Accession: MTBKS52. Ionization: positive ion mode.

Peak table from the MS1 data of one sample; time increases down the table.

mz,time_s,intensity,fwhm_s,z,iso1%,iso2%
797.648,294,2.4e1,4,-,-,-
385.127,295,4.5e1,2,-,-,-
141.960,295,3.6e1,7,-,-,-
625.154,295,1.3e1,4,-,-,-
130.965,295,6.0e1,3,-,-,-
128.955,295,5.2e1,4,-,-,-
115.964,296,1.3e1,3,-,-,-
577.156,297,4.1e1,4,-,-,-
156.966,297,1.1e1,4,-,-,-
225.074,297,1.7e1,4,-,-,-
207.065,298,2.6e1,4,-,-,-
110.018,298,1.6e1,11,-,-,-
159.962,298,1.1e1,3,-,-,-
112.961,299,1.5e1,4,-,-,-
347.073,299,6.2e1,4,-,-,-
100.511,299,1.2e1,7,-,-,-
130.967,300,6.5e1,14,-,-,-
139.987,300,1.1e1,5,-,-,-
624.288,301,1.3e1,5,-,-,-
594.275,302,1.6e1,13,-,-,-
438.105,302,2.3e1,5,-,-,-
112.017,302,1.8e1,6,-,-,-
331.071,302,1.7e1,4,-,-,-
655.187,303,2.5e1,4,-,-,-
569.817,303,1.4e1,3,2,73,-
347.074,305,5.4e1,4,-,-,-
113.964,306,6.4e1,47,-,-,-
112.012,306,2.1e1,9,-,-,-
171.993,307,1.5e1,4,-,-,-
114.972,307,1.3e1,4,-,-,-
595.154,308,3.4e1,10,-,-,-
317.030,308,6.5e1,4,-,-,-
112.017,309,2.0e1,9,-,-,-
801.205,310,5.9e1,4,-,-,-
112.958,310,1.8e1,5,-,-,-
154.988,310,1.2e1,4,-,-,-
141.957,313,4.3e1,8,-,-,-
169.976,313,1.8e1,15,-,-,-
115.963,313,1.6e1,3,-,-,-
128.951,314,6.1e1,11,-,-,-
114.972,314,1.4e1,5,-,-,-
112.955,314,1.4e1,4,-,-,-
209.152,314,4.1e1,3,-,-,-
263.973,315,2.5e1,3,-,-,-
130.965,315,7.1e1,12,-,-,-
123.041,315,1.7e1,4,-,-,-
105.034,315,1.6e1,4,-,-,-
843.150,317,1.1e1,4,-,-,-
592.051,318,6.7e1,3,-,-,-
508.119,318,1.1e1,3,-,-,-
988.267,318,3.2e1,4,-,-,-
1007.233,318,3.0e1,3,-,-,-
111.981,318,1.9e1,4,-,-,-
1532.317,318,1.9e1,3,-,-,-
987.938,318,1.0e1,3,-,-,-
115.968,319,1.2e1,5,-,-,-
634.076,319,1.1e1,4,-,-,-
214.181,319,6.6e1,3,-,-,-
829.178,319,6.5e1,5,1,47,-
494.467,320,1.4e1,4,-,-,-
111.983,321,1.9e1,10,-,-,-
393.190,321,2.7e1,4,-,-,-
191.142,321,2.7e1,4,-,-,-
139.986,322,1.3e1,2,-,-,-
159.961,322,1.3e1,3,-,-,-
158.005,323,1.6e1,3,-,-,-
114.973,323,1.3e1,4,-,-,-
100.504,323,1.2e1,4,-,-,-
128.953,323,6.1e1,21,-,-,-
186.957,323,4.4e1,22,-,-,-
520.224,324,1.7e1,5,-,-,-
835.270,324,2.3e1,4,-,-,-
171.995,324,2.0e1,3,-,-,-
185.114,325,1.2e1,4,-,-,-
112.015,325,3.0e1,40,-,-,-
145.930,325,1.6e1,5,-,-,-
156.969,327,1.2e1,7,-,-,-
719.204,328,3.8e1,3,-,-,-
130.967,328,7.1e1,13,-,-,-
145.934,329,1.9e1,9,-,-,-
169.979,329,1.8e1,7,-,-,-
171.991,329,1.1e1,4,-,-,-
744.223,330,2.4e1,5,-,-,-
111.020,331,4.9e1,4,-,-,-
117.936,331,1.2e1,5,-,-,-
241.877,331,1.0e1,3,-,-,-
746.200,331,2.0e1,5,-,-,-
331.076,332,3.3e1,4,-,-,-
149.953,332,1.2e1,5,-,-,-
715.177,333,2.1e1,3,-,-,-
802.236,333,1.6e1,4,-,-,-
801.205,334,3.9e1,4,-,-,-
110.017,334,2.4e1,23,-,-,-
111.979,334,1.9e1,4,-,-,-
158.003,334,1.6e1,7,-,-,-
182.978,334,1.6e1,5,-,-,-
171.996,334,1.5e1,11,-,-,-
154.997,334,1.2e1,6,-,-,-
186.957,336,4.3e1,6,-,-,-
102.092,336,1.3e1,6,-,-,-
141.961,338,5.1e1,6,-,-,-
158.002,338,1.4e1,4,-,-,-
659.180,338,6.0e1,6,-,-,-
659.199,339,6.3e1,4,-,-,-
661.180,339,1.3e1,2,-,-,-
719.219,339,6.0e1,4,1,39,-
115.966,339,2.0e1,17,-,-,-
156.972,339,1.8e1,6,-,-,-
139.991,339,1.1e1,9,-,-,-
563.287,340,1.2e1,4,-,-,-
111.984,340,2.5e1,2,-,-,-
111.018,341,6.2e1,67,-,-,-
114.968,341,1.3e1,6,-,-,-
159.962,341,1.3e1,4,-,-,-
186.956,342,4.5e1,2,-,-,-
741.197,342,2.4e1,3,-,-,-
110.016,342,2.4e1,14,-,-,-
145.933,342,1.7e1,4,-,-,-
117.934,342,1.1e1,6,-,-,-
149.947,343,1.5e1,5,-,-,-
771.200,345,4.6e1,5,1,31,-
773.245,345,1.6e1,4,-,-,-
128.950,345,6.2e1,21,-,-,-
112.960,346,1.4e1,3,-,-,-
115.963,348,1.6e1,4,-,-,-
112.957,349,1.6e1,3,-,-,-
111.986,349,2.3e1,7,-,-,-
580.120,349,1.5e1,4,-,-,-
111.979,350,2.1e1,6,-,-,-
149.950,350,1.4e1,4,-,-,-
113.964,352,7.0e1,63,-,-,-
141.959,352,4.8e1,37,-,-,-
112.961,354,1.7e1,5,-,-,-
111.522,355,1.2e1,4,-,-,-
169.973,356,1.9e1,4,-,-,-
171.985,356,1.3e1,5,-,-,-
358.141,356,2.5e1,3,-,-,-
112.956,356,1.5e1,4,-,-,-
100.508,357,1.6e1,4,-,-,-
236.942,358,1.1e1,4,-,-,-
171.994,358,1.8e1,6,-,-,-
145.937,358,1.4e1,3,-,-,-
149.958,358,1.2e1,5,-,-,-
145.930,360,2.3e1,3,-,-,-
112.962,360,1.5e1,4,-,-,-
241.879,362,1.0e1,6,-,-,-
112.016,362,2.8e1,26,-,-,-
699.186,363,4.1e1,5,-,-,-
469.113,363,2.0e1,3,-,-,-
631.161,363,1.9e1,4,-,-,-
171.999,363,1.6e1,4,-,-,-
102.092,363,1.1e1,4,-,-,-
469.101,363,1.5e1,5,-,-,-
169.978,364,2.3e1,4,-,-,-
115.961,364,1.5e1,4,-,-,-
154.990,364,1.4e1,5,-,-,-
128.950,364,6.9e1,7,-,-,-
659.189,364,2.7e1,4,-,-,-
159.960,364,1.2e1,4,-,-,-
110.015,365,2.6e1,3,-,-,-
111.978,365,2.1e1,6,-,-,-
331.083,365,1.6e1,5,-,-,-
112.955,365,1.5e1,6,-,-,-
114.971,366,1.4e1,6,-,-,-
353.077,366,1.2e1,4,-,-,-
186.956,367,4.8e1,27,-,-,-
159.964,368,2.0e1,8,-,-,-
691.218,368,1.1e1,5,-,-,-
115.965,370,2.6e1,18,-,-,-
172.988,370,1.0e1,2,-,-,-
110.015,371,2.2e1,6,-,-,-
112.958,372,1.6e1,8,-,-,-
141.959,372,5.2e1,26,-,-,-
342.311,373,3.7e1,4,-,-,-
100.507,374,1.9e1,10,-,-,-
156.968,374,1.4e1,6,-,-,-
115.075,374,1.2e1,3,-,-,-
128.953,375,6.3e1,17,-,-,-
158.002,375,1.9e1,13,-,-,-
114.971,376,1.3e1,6,-,-,-
689.212,377,2.9e1,5,-,-,-
690.208,377,2.6e1,2,-,-,-
154.987,377,1.8e1,5,-,-,-
159.966,377,1.6e1,7,-,-,-
117.932,378,1.1e1,5,-,-,-
171.994,378,2.1e1,3,-,-,-
179.146,379,1.9e1,6,-,-,-
139.986,379,1.6e1,4,-,-,-
481.311,380,3.5e1,5,-,-,-
110.016,380,2.1e1,11,-,-,-
241.887,380,1.4e1,4,-,-,-
112.017,384,2.9e1,4,-,-,-
154.983,384,2.0e1,7,-,-,-
145.924,384,1.6e1,6,-,-,-
100.505,384,1.6e1,5,-,-,-
605.288,385,1.2e1,4,-,-,-
112.955,386,1.5e1,9,-,-,-
149.948,386,1.1e1,3,-,-,-
419.092,388,3.0e1,5,-,-,-
141.960,389,4.9e1,5,-,-,-
